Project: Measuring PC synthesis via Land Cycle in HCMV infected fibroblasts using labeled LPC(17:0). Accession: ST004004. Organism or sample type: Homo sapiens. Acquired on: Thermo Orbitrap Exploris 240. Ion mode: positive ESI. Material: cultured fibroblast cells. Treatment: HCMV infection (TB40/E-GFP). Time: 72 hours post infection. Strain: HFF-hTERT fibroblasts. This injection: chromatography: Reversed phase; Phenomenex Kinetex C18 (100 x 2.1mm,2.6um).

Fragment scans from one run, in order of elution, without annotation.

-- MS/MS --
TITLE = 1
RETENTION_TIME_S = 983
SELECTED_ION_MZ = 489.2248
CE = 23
# m/z	RelativeIntensity
62.036	6
64.930	6
71.097	6
202.066	10
220.053	7
262.976	6
377.188	8
400.986	7
418.994	7
433.249	11
476.685	7
489.225	999

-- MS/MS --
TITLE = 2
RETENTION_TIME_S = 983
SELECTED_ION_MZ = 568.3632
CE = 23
# m/z	RelativeIntensity
77.000	227
90.928	219
171.996	205
189.131	205
471.522	211
483.272	999

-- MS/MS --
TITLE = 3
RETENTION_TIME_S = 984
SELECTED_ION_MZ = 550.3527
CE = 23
# m/z	RelativeIntensity
79.045	913
109.784	832
128.726	841
183.696	999
275.835	791

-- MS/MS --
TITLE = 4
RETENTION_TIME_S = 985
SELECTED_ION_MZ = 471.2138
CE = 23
# m/z	RelativeIntensity
56.947	24
137.890	26
471.214	999

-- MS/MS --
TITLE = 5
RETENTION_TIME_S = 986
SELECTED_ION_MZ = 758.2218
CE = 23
# m/z	RelativeIntensity
88.919	40
107.033	39
149.045	165
167.055	110
202.089	67
221.084	135
225.044	116
239.095	231
281.051	365
295.103	92
299.062	999
341.019	54
355.070	470
358.800	46
359.028	426
398.071	38
415.036	487
422.657	50
429.088	717
475.006	59
503.107	662
739.674	42
758.220	79

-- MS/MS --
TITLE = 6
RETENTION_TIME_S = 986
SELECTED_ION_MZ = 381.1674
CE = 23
# m/z	RelativeIntensity
282.948	5
381.167	999

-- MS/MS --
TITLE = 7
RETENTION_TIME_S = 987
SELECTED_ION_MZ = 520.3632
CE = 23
# m/z	RelativeIntensity
86.023	471
184.153	557
202.089	999
419.906	621
463.653	656

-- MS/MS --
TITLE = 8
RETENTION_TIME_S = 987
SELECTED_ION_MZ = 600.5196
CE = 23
# m/z	RelativeIntensity
84.084	645
133.086	740
136.083	598
160.855	797
199.148	660
367.248	640
377.999	587
391.334	641
415.254	999
428.796	634

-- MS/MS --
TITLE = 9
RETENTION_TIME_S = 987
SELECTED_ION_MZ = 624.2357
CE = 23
# m/z	RelativeIntensity
296.739	945
369.123	999
531.829	996

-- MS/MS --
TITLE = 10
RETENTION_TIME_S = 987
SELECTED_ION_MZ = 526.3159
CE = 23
# m/z	RelativeIntensity
71.914	111
76.909	104
107.967	284
108.857	92
130.106	97
133.086	140
160.811	109
248.814	104
269.229	92
310.754	104
327.202	405
436.341	110
441.190	135
441.225	999

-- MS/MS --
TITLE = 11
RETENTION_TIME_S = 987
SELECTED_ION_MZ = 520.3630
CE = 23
# m/z	RelativeIntensity
360.186	924
371.779	984
388.781	940
476.086	982
515.662	999
518.776	908

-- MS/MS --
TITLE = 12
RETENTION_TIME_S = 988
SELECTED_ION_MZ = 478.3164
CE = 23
# m/z	RelativeIntensity
65.071	855
106.936	924
125.012	962
127.843	837
141.189	823
310.894	999

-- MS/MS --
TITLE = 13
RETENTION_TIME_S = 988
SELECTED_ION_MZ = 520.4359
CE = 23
# m/z	RelativeIntensity
287.907	854
300.062	971
332.316	988
408.473	999
514.105	788

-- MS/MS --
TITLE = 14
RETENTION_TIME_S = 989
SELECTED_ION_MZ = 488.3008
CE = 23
# m/z	RelativeIntensity
72.080	920
75.968	919
465.755	999

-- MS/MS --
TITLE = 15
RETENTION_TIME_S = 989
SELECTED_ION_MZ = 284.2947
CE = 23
# m/z	RelativeIntensity
284.295	999

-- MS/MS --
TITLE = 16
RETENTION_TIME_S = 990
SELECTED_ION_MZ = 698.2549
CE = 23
# m/z	RelativeIntensity
74.898	201
102.128	999
134.059	227
166.082	183
202.089	370
221.085	270
239.095	499
247.115	196
295.102	344
299.061	183
366.358	238
369.121	241
388.791	238
409.204	215
410.131	191
426.394	202
458.249	213
509.456	519
537.489	406
576.595	193
667.456	233

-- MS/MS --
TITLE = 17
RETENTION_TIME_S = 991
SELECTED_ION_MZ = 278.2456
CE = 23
# m/z	RelativeIntensity
67.993	131
99.972	151
111.093	131
149.023	163
168.196	171
175.208	143
188.227	137
278.245	999

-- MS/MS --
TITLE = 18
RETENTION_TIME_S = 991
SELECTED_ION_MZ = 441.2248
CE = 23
# m/z	RelativeIntensity
441.224	999
441.297	71

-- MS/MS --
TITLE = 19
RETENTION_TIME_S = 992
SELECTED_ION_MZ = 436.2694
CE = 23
# m/z	RelativeIntensity
52.655	871
59.295	997
64.866	930
94.243	949
102.307	868
103.461	886
108.113	919
159.614	999
359.303	999
386.615	934

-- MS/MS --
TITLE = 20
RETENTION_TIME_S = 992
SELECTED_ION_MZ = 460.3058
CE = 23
# m/z	RelativeIntensity
63.956	836
78.999	992
94.980	979
114.929	759
123.881	837
201.879	853
220.242	850
349.410	999
361.771	956

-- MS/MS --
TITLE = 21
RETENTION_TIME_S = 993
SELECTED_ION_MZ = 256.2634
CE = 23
# m/z	RelativeIntensity
256.186	8
256.263	999

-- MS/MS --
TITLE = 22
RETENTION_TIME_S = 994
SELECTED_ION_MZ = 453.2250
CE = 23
# m/z	RelativeIntensity
57.070	31
71.085	24
79.879	28
81.070	60
89.060	25
95.085	57
149.035	25
153.899	24
155.143	34
173.184	25
183.174	39
270.179	25
285.831	25
436.825	26
453.225	999

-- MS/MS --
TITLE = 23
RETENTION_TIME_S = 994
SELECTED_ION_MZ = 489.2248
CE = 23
# m/z	RelativeIntensity
105.134	6
127.114	6
173.042	6
235.744	6
325.922	6
334.658	7
377.188	7
433.251	12
489.225	999

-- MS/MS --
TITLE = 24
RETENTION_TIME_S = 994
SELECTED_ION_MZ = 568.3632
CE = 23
# m/z	RelativeIntensity
61.054	196
273.025	213
401.851	191
408.697	194
483.272	999

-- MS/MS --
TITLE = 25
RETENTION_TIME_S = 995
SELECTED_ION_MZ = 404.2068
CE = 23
# m/z	RelativeIntensity
100.912	727
103.033	786
238.263	988
263.956	999
312.840	896
342.664	984
404.209	928

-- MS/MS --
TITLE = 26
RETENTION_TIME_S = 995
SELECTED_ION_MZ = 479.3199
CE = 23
# m/z	RelativeIntensity
70.951	469
76.948	451
85.001	442
126.861	546
133.963	524
178.105	506
216.041	519
226.895	529
407.801	475
421.158	999

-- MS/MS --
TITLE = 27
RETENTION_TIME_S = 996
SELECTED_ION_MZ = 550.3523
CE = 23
# m/z	RelativeIntensity
65.073	823
66.981	838
137.110	810
405.169	774
435.683	794
437.122	999
511.906	796

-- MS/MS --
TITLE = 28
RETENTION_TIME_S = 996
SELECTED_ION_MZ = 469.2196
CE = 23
# m/z	RelativeIntensity
51.494	22
56.741	24
64.952	23
66.719	29
76.372	27
124.313	23
155.550	21
174.415	21
214.716	26
257.502	23
271.203	24
273.478	25
469.219	999

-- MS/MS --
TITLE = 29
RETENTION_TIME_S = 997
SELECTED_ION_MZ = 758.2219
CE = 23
# m/z	RelativeIntensity
83.040	37
91.901	38
119.031	35
149.045	115
167.056	125
221.085	163
225.043	112
239.095	197
281.051	318
295.103	79
299.040	54
299.062	999
341.019	109
349.069	36
355.070	417
359.028	324
415.036	380
429.088	724
465.855	40
475.006	44
503.107	600
563.074	42
707.926	48
758.220	58

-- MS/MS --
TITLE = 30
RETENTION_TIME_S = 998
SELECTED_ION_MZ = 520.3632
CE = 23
# m/z	RelativeIntensity
80.021	999
87.070	938
116.106	797
134.925	738
151.186	878
311.963	853
318.110	780
336.962	810

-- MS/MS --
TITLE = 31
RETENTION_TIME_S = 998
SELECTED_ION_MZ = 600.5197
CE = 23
# m/z	RelativeIntensity
93.044	935
163.867	999
200.042	917
278.744	869
290.111	952
541.826	813

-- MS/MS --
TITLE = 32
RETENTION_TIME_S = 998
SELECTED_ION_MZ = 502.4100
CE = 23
# m/z	RelativeIntensity
77.889	307
161.955	381
171.994	350
232.921	300
281.052	353
297.742	308
299.062	999
314.178	295
415.037	764

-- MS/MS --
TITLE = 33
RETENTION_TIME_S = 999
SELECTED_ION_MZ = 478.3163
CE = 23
# m/z	RelativeIntensity
59.948	559
69.935	570
76.101	555
82.878	612
96.118	590
107.861	568
133.993	632
166.058	615
202.066	999
245.925	560

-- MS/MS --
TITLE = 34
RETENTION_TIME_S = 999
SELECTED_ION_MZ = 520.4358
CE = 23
# m/z	RelativeIntensity
177.802	999
193.886	877
231.918	824
296.297	958
298.674	935
379.276	949

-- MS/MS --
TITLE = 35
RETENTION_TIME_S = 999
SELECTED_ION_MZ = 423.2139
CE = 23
# m/z	RelativeIntensity
89.060	18
101.975	7
133.086	16
181.810	9
203.071	8
228.040	9
423.214	999

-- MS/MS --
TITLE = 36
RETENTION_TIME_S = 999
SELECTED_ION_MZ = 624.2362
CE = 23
# m/z	RelativeIntensity
132.845	524
202.089	999
295.103	803
296.203	540
298.362	589
316.307	585

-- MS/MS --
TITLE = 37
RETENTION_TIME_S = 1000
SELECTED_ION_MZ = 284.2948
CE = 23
# m/z	RelativeIntensity
284.294	999

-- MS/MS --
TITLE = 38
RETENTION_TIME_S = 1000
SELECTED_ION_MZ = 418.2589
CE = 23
# m/z	RelativeIntensity
52.023	977
108.075	999
122.873	942
244.164	866
312.928	955

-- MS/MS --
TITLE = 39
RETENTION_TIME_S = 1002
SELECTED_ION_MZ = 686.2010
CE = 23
# m/z	RelativeIntensity
79.106	65
221.084	181
225.043	78
239.094	85
283.186	69
343.015	105
355.070	420
356.071	207
357.067	390
359.027	280
360.027	138
361.025	297
398.654	66
429.089	596
430.089	420
431.087	999
625.743	62
682.079	62
686.198	188

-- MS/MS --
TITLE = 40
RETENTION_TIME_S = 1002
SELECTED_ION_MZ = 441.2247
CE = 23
# m/z	RelativeIntensity
202.066	6
441.224	999
